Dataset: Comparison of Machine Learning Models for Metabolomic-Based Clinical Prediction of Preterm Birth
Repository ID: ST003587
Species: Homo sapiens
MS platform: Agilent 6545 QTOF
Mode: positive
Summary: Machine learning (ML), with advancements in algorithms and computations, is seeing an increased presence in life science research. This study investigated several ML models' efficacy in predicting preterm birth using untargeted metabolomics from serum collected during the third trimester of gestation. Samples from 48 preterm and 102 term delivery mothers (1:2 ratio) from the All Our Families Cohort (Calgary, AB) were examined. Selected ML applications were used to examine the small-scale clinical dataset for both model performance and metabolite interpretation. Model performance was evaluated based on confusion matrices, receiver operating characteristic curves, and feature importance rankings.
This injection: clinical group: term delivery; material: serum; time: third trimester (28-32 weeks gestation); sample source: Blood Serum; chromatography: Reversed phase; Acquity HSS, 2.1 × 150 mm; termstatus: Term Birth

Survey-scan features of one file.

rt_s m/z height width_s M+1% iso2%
509 439.228 1.7e3 5 - -
509 410.254 8.4e2 6 - -
510 461.307 5.7e3 10 - -
510 337.161 7.5e2 5 - -
511 332.315 1.7e3 4 21 -
511 171.138 1.5e3 4 - -
511 295.187 1.0e3 15 - -
512 209.153 4.7e3 4 12 -
512 231.135 2.3e3 4 15 -
512 153.127 1.7e3 4 - -
512 404.262 1.6e3 4 26 -
512 193.120 8.5e2 5 - -
512 326.195 1.1e3 4 - -
513 213.096 5.8e3 4 21 -
513 233.609 2.3e3 4 28 -
513 122.096 1.6e3 7 - -
513 431.200 1.2e3 4 - -
513 317.171 1.0e3 7 - -
513 335.218 8.1e2 10 - -
513 330.299 7.5e2 4 - -
513 284.221 4.8e3 3 15 -
513 121.089 1.5e3 4 - -
513 425.183 1.2e3 4 - -
513 423.234 1.1e3 4 23 -
513 418.284 1.1e3 10 - -
514 297.177 1.4e3 3 - -
514 329.207 8.5e2 11 - -
514 303.155 1.3e3 4 - -
514 615.380 1.2e3 10 65 -
514 462.310 1.2e3 12 - -
514 305.207 1.0e3 13 - -
514 456.351 8.7e2 10 - -
515 199.169 7.8e2 4 - -
515 186.185 3.3e3 4 14 -
515 439.228 1.4e3 5 22 -
515 491.298 8.8e2 16 - -
516 417.281 6.1e3 9 - -
516 415.210 2.3e3 4 24 -
516 321.166 1.1e3 6 - -
516 453.166 1.1e3 3 31 -
517 339.176 4.6e3 12 17 -
517 207.135 1.9e3 4 18 -
517 395.202 9.4e2 4 - -
517 185.153 8.6e2 4 - -
517 167.142 8.0e2 4 - -
517 169.158 7.5e2 4 - -
517 195.583 2.2e3 4 26 -
517 286.143 1.9e3 4 23 -
518 308.124 3.4e3 4 18 -
518 355.148 1.1e3 4 - -
518 237.145 9.4e2 4 - -
518 305.171 1.4e3 9 24 -
518 467.223 1.1e3 8 30 -
519 252.122 2.2e3 4 15 -
519 277.140 1.4e3 5 - -
519 469.286 9.4e2 13 - -
519 329.004 1.5e3 6 - -
519 135.080 1.3e3 3 - -
519 165.572 9.3e2 3 - -
519 523.301 9.0e2 2 - -
520 348.989 4.3e3 4 7 92
520 251.163 3.6e3 3 19 -
520 327.006 1.5e3 5 - -
520 98.984 1.4e3 5 - -
520 571.354 1.4e3 13 - -
520 261.145 1.4e3 4 - -
520 352.983 1.2e3 5 - -
520 217.120 8.5e2 5 - -
520 258.278 3.8e3 6 16 -
520 417.223 3.3e3 3 20 -
520 289.176 3.2e3 3 16 -
520 239.124 1.4e3 3 - -
520 447.272 1.3e3 14 53 -
520 119.086 9.1e2 5 - -
520 373.254 2.7e3 6 20 -
521 549.343 1.5e3 9 53 -
521 212.200 1.0e3 4 - -
521 571.855 8.0e2 11 - -
521 255.194 9.6e2 5 - -
522 164.077 1.6e3 3 - -
522 337.197 1.1e3 6 - -
522 345.202 4.6e3 4 19 -
522 407.202 3.1e3 5 22 -
522 184.590 2.1e3 4 - -
522 271.189 1.8e3 4 21 -
522 330.299 1.2e3 4 - -
522 445.200 9.9e2 12 29 -
522 327.155 8.6e2 4 - -
523 371.325 3.9e3 3 18 -
523 257.174 2.4e3 4 17 -
523 341.171 9.9e2 6 - -
523 237.184 7.5e2 5 - -
523 200.106 3.3e3 4 21 -
523 425.260 1.5e3 14 - -
523 527.830 7.5e2 11 38 -
524 265.140 1.8e3 5 - -
524 186.185 9.9e2 6 - -
525 363.176 4.0e3 4 17 -
525 221.150 4.8e3 7 - -
525 527.328 1.3e3 12 - -
525 235.166 2.4e3 5 13 -
525 294.205 9.4e2 5 - -
525 315.155 9.0e2 5 - -
526 309.159 5.8e3 3 - -
526 128.951 2.2e3 87 - -
526 403.247 2.0e3 14 - -
526 237.145 1.2e3 6 - -
527 379.171 1.7e3 5 24 -
527 621.416 1.6e3 7 28 -
527 279.156 1.5e3 9 - -
527 381.234 1.6e3 13 - -
527 310.162 9.0e2 5 - -
528 403.749 7.5e2 15 - -
528 468.307 2.7e3 3 - -
528 253.631 8.6e2 5 - -
529 224.603 1.3e3 4 45 -
529 319.187 1.3e3 15 - -
529 490.289 1.1e3 4 - -
529 739.479 1.1e3 13 - -
529 376.257 9.5e2 3 - -
529 407.182 9.4e2 5 - -
529 759.426 8.2e2 3 47 -
529 386.252 1.4e3 4 - -
529 323.180 1.1e3 12 - -
529 483.302 1.0e3 11 - -
529 351.214 1.0e3 11 - -
529 393.284 1.0e3 4 - -
530 412.320 3.6e3 5 29 -
530 143.072 7.8e2 4 - -
530 283.129 3.3e3 3 17 -
530 695.453 2.2e3 11 32 -
530 269.171 9.3e2 4 - -
530 431.260 8.6e2 5 - -
530 163.585 2.4e3 4 18 -
530 453.244 1.5e3 4 25 -
530 331.141 1.1e3 4 - -
531 777.393 2.1e3 4 36 -
531 335.145 1.1e3 12 - -
531 172.170 2.4e3 4 15 -
531 233.587 2.1e3 4 - -
531 823.377 1.3e3 3 36 -
532 254.100 1.4e3 4 - -
532 404.218 1.1e3 3 34 -
532 181.075 9.0e2 3 - -
532 339.213 2.1e3 4 17 -
532 160.562 1.9e3 4 - -
533 651.427 3.3e3 11 28 8
533 324.149 2.5e3 9 - -
534 461.288 8.0e2 9 - -
534 453.207 7.5e2 8 - -
535 369.226 4.9e3 4 18 7
535 251.198 1.1e3 6 - -
535 363.212 1.0e3 5 27 -
536 363.176 1.4e3 10 - -
536 294.206 1.1e3 4 - -
536 317.171 1.0e3 7 - -
536 359.219 1.7e3 4 29 -
536 305.171 1.2e3 5 - -
536 347.181 1.0e3 6 - -
536 257.114 8.0e2 4 - -
536 285.106 3.6e3 2 14 -
536 501.176 1.1e3 3 - -
536 569.327 1.1e3 3 38 -
536 459.195 9.6e2 2 - -
536 247.129 9.3e2 5 - -
536 365.192 9.0e2 5 - -
536 284.116 8.5e2 4 - -
536 351.177 7.6e2 5 - -
537 90.976 2.4e3 3 - -
537 197.085 2.0e3 4 - -
537 267.156 1.3e3 5 - -
537 285.145 1.3e3 4 - -
537 396.240 8.8e2 3 - -
537 644.401 8.4e2 12 70 -
537 220.934 8.1e2 3 - -
537 333.202 7.6e2 16 - -
537 256.083 7.5e2 4 - -
537 411.204 5.8e3 3 20 -
537 226.951 4.9e3 2 - -
537 289.138 2.9e3 3 14 -
537 238.110 2.2e3 4 - -
537 608.404 1.3e3 11 - -
537 244.128 1.3e3 5 - -
537 353.132 1.1e3 3 - -
537 243.090 9.1e2 3 - -
537 288.921 8.7e2 3 - -
537 243.941 7.6e2 3 - -
537 278.208 2.7e3 6 22 -
537 299.080 2.7e3 5 19 -
537 331.150 2.2e3 4 19 -
537 271.086 2.1e3 4 - -
537 297.109 2.0e3 4 19 43
537 203.102 1.5e3 3 - -
537 602.445 8.7e2 12 - -
537 273.143 7.9e2 4 - -
538 497.270 5.2e3 5 22 5
538 327.192 2.2e3 12 22 -
538 357.202 1.7e3 3 28 -
538 447.195 1.3e3 2 - -
538 341.132 1.2e3 2 - -
